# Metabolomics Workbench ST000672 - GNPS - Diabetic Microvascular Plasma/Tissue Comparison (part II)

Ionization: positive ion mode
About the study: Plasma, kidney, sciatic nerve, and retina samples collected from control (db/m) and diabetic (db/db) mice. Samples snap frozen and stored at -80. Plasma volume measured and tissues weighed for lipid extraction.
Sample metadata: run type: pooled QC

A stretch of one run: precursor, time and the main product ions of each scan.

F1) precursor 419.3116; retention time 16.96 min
| m/z | rel. int. |
|---|---|
| 257.001 | 256 |
| 275.172 | 159 |
| 293.170 | 55 |
| 298.948 | 83 |
| 299.011 | 55 |
| 314.973 | 170 |
| 332.978 | 88 |
| 334.005 | 58 |
| 338.980 | 88 |
| 340.939 | 118 |
| 343.244 | 119 |
| 358.981 | 151 |
| 359.073 | 30 |
| 419.312 | 999 |

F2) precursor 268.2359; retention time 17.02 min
| m/z | rel. int. |
|---|---|
| 167.159 | 14 |
| 185.160 | 136 |
| 209.165 | 222 |
| 250.172 | 220 |
| 251.144 | 51 |
| 251.183 | 153 |
| 268.237 | 999 |

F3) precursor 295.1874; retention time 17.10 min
| m/z | rel. int. |
|---|---|
| 193.119 | 19 |
| 221.118 | 239 |
| 222.105 | 80 |
| 234.901 | 82 |
| 235.059 | 205 |
| 276.902 | 67 |
| 277.166 | 67 |
| 277.182 | 22 |
| 277.215 | 22 |
| 278.188 | 111 |
| 295.188 | 999 |

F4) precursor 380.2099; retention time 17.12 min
| m/z | rel. int. |
|---|---|
| 256.966 | 155 |
| 259.943 | 449 |
| 259.969 | 156 |
| 279.089 | 999 |
| 279.121 | 216 |
| 297.149 | 209 |
| 297.181 | 209 |
| 301.873 | 211 |
| 319.897 | 173 |
| 319.924 | 173 |
| 338.964 | 387 |
| 339.152 | 268 |
| 363.109 | 185 |
| 363.300 | 231 |

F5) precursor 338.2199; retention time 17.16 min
| m/z | rel. int. |
|---|---|
| 237.008 | 55 |
| 237.130 | 55 |
| 255.154 | 100 |
| 275.059 | 60 |
| 275.218 | 60 |
| 277.956 | 105 |
| 278.975 | 75 |
| 279.053 | 60 |
| 290.174 | 61 |
| 296.202 | 201 |
| 303.176 | 47 |
| 321.201 | 48 |
| 321.274 | 80 |
| 338.221 | 999 |

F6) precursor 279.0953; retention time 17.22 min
| m/z | rel. int. |
|---|---|
| 158.998 | 45 |
| 159.032 | 83 |
| 173.056 | 22 |
| 177.006 | 9 |
| 177.039 | 13 |
| 183.036 | 13 |
| 192.155 | 9 |
| 201.046 | 176 |
| 205.087 | 46 |
| 218.936 | 15 |
| 219.021 | 34 |
| 219.054 | 250 |
| 219.091 | 185 |
| 279.092 | 999 |

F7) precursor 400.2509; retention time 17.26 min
| m/z | rel. int. |
|---|---|
| 271.156 | 434 |
| 279.935 | 90 |
| 295.959 | 39 |
| 327.198 | 41 |
| 338.973 | 47 |
| 339.890 | 99 |
| 339.969 | 174 |
| 339.991 | 68 |
| 382.329 | 39 |
| 383.202 | 44 |
| 383.265 | 99 |
| 383.279 | 340 |
| 383.321 | 44 |
| 400.247 | 999 |

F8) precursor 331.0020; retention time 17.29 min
| m/z | rel. int. |
|---|---|
| 174.985 | 107 |
| 254.979 | 386 |
| 314.145 | 999 |

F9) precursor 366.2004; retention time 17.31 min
| m/z | rel. int. |
|---|---|
| 183.031 | 23 |
| 201.043 | 60 |
| 243.984 | 20 |
| 261.960 | 28 |
| 263.016 | 21 |
| 279.092 | 999 |
| 283.201 | 22 |
| 305.936 | 61 |
| 321.981 | 23 |
| 324.193 | 23 |
| 331.962 | 24 |

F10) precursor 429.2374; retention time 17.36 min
| m/z | rel. int. |
|---|---|
| 264.989 | 14 |
| 308.917 | 18 |
| 308.963 | 62 |
| 325.031 | 15 |
| 325.104 | 15 |
| 335.162 | 15 |
| 342.196 | 15 |
| 368.914 | 24 |
| 368.980 | 48 |
| 369.000 | 12 |
| 369.136 | 20 |
| 371.168 | 24 |
| 383.338 | 81 |
| 429.240 | 999 |

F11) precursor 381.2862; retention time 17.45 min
| m/z | rel. int. |
|---|---|
| 216.984 | 173 |
| 260.954 | 999 |
| 279.098 | 246 |
| 280.087 | 320 |
| 280.098 | 197 |
| 280.173 | 197 |
| 280.198 | 148 |
| 293.199 | 202 |
| 320.925 | 106 |
| 320.941 | 712 |
| 320.980 | 422 |
| 321.045 | 158 |
| 321.201 | 422 |
| 363.008 | 421 |

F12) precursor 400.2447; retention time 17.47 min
| m/z | rel. int. |
|---|---|
| 235.928 | 52 |
| 256.973 | 91 |
| 257.973 | 146 |
| 271.151 | 237 |
| 295.923 | 59 |
| 295.986 | 59 |
| 339.936 | 91 |
| 339.972 | 391 |
| 340.962 | 84 |
| 358.188 | 86 |
| 382.323 | 111 |
| 383.278 | 378 |
| 383.299 | 59 |
| 400.244 | 999 |

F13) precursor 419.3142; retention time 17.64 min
| m/z | rel. int. |
|---|---|
| 239.128 | 99 |
| 256.999 | 154 |
| 275.167 | 83 |
| 293.172 | 176 |
| 298.956 | 71 |
| 314.964 | 53 |
| 314.989 | 57 |
| 336.190 | 100 |
| 336.208 | 88 |
| 340.939 | 93 |
| 358.952 | 449 |
| 359.065 | 164 |
| 375.033 | 62 |
| 419.314 | 999 |

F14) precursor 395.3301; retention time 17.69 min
| m/z | rel. int. |
|---|---|
| 269.035 | 701 |
| 274.911 | 394 |
| 274.934 | 945 |
| 274.962 | 551 |
| 291.008 | 202 |
| 293.183 | 284 |
| 312.186 | 252 |
| 313.024 | 336 |
| 334.968 | 999 |
| 335.035 | 348 |
| 335.077 | 304 |
| 335.198 | 304 |
| 350.345 | 178 |
| 351.038 | 222 |

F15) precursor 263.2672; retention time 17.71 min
| m/z | rel. int. |
|---|---|
| 160.992 | 28 |
| 162.007 | 55 |
| 203.030 | 147 |
| 203.077 | 341 |
| 203.114 | 999 |
| 221.092 | 65 |
| 263.268 | 916 |

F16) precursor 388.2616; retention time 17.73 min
| m/z | rel. int. |
|---|---|
| 305.229 | 232 |
| 327.887 | 96 |
| 327.914 | 193 |
| 327.946 | 217 |
| 327.965 | 48 |
| 327.992 | 193 |
| 328.083 | 193 |
| 353.963 | 100 |
| 355.062 | 50 |
| 371.118 | 205 |
| 371.222 | 256 |
| 371.237 | 410 |
| 371.313 | 999 |
| 388.257 | 183 |

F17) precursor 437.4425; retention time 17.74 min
| m/z | rel. int. |
|---|---|
| 256.966 | 999 |
| 256.978 | 624 |
| 265.165 | 507 |
| 317.076 | 139 |
| 377.203 | 908 |
| 437.448 | 489 |

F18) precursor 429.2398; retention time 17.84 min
| m/z | rel. int. |
|---|---|
| 268.263 | 104 |
| 271.161 | 30 |
| 272.155 | 90 |
| 288.899 | 62 |
| 429.240 | 999 |

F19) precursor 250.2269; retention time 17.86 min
| m/z | rel. int. |
|---|---|
| 166.134 | 28 |
| 207.132 | 47 |
| 208.183 | 196 |
| 250.230 | 999 |

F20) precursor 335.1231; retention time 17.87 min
| m/z | rel. int. |
|---|---|
| 335.124 | 999 |
| 335.162 | 100 |
| 335.212 | 360 |
| 335.246 | 125 |
| 335.267 | 150 |

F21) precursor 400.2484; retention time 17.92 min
| m/z | rel. int. |
|---|---|
| 257.975 | 24 |
| 271.152 | 286 |
| 277.197 | 55 |
| 321.874 | 40 |
| 339.868 | 27 |
| 339.931 | 75 |
| 339.958 | 48 |
| 339.985 | 27 |
| 340.067 | 27 |
| 342.159 | 34 |
| 355.199 | 28 |
| 383.208 | 29 |
| 383.280 | 511 |
| 400.249 | 999 |

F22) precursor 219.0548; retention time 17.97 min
| m/z | rel. int. |
|---|---|
| 158.997 | 71 |
| 159.031 | 745 |
| 200.963 | 80 |
| 201.061 | 80 |
| 201.115 | 80 |
| 203.137 | 40 |
| 219.058 | 999 |

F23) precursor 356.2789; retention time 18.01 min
| m/z | rel. int. |
|---|---|
| 227.123 | 151 |
| 227.138 | 50 |
| 339.238 | 61 |
| 356.277 | 999 |

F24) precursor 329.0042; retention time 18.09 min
| m/z | rel. int. |
|---|---|
| 174.990 | 36 |
| 251.000 | 270 |
| 252.993 | 143 |
| 329.004 | 999 |

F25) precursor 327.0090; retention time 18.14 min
| m/z | rel. int. |
|---|---|
| 174.993 | 113 |
| 215.022 | 75 |
| 228.093 | 120 |
| 233.033 | 87 |
| 233.045 | 23 |
| 250.998 | 391 |
| 251.044 | 36 |
| 251.057 | 42 |
| 266.998 | 12 |
| 308.958 | 20 |
| 310.171 | 33 |
| 327.007 | 999 |

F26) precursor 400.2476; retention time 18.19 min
| m/z | rel. int. |
|---|---|
| 165.087 | 44 |
| 220.918 | 68 |
| 239.127 | 53 |
| 256.970 | 104 |
| 257.966 | 92 |
| 271.151 | 528 |
| 338.957 | 42 |
| 338.973 | 179 |
| 339.971 | 999 |
| 355.116 | 173 |
| 365.341 | 66 |
| 383.233 | 67 |
| 383.278 | 493 |
| 400.253 | 790 |

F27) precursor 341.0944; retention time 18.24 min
| m/z | rel. int. |
|---|---|
| 220.945 | 46 |
| 227.089 | 13 |
| 229.045 | 21 |
| 254.940 | 13 |
| 265.061 | 69 |
| 278.947 | 14 |
| 280.925 | 19 |
| 280.933 | 24 |
| 280.980 | 38 |
| 281.033 | 24 |
| 296.937 | 10 |
| 296.957 | 29 |
| 322.986 | 30 |
| 341.092 | 999 |
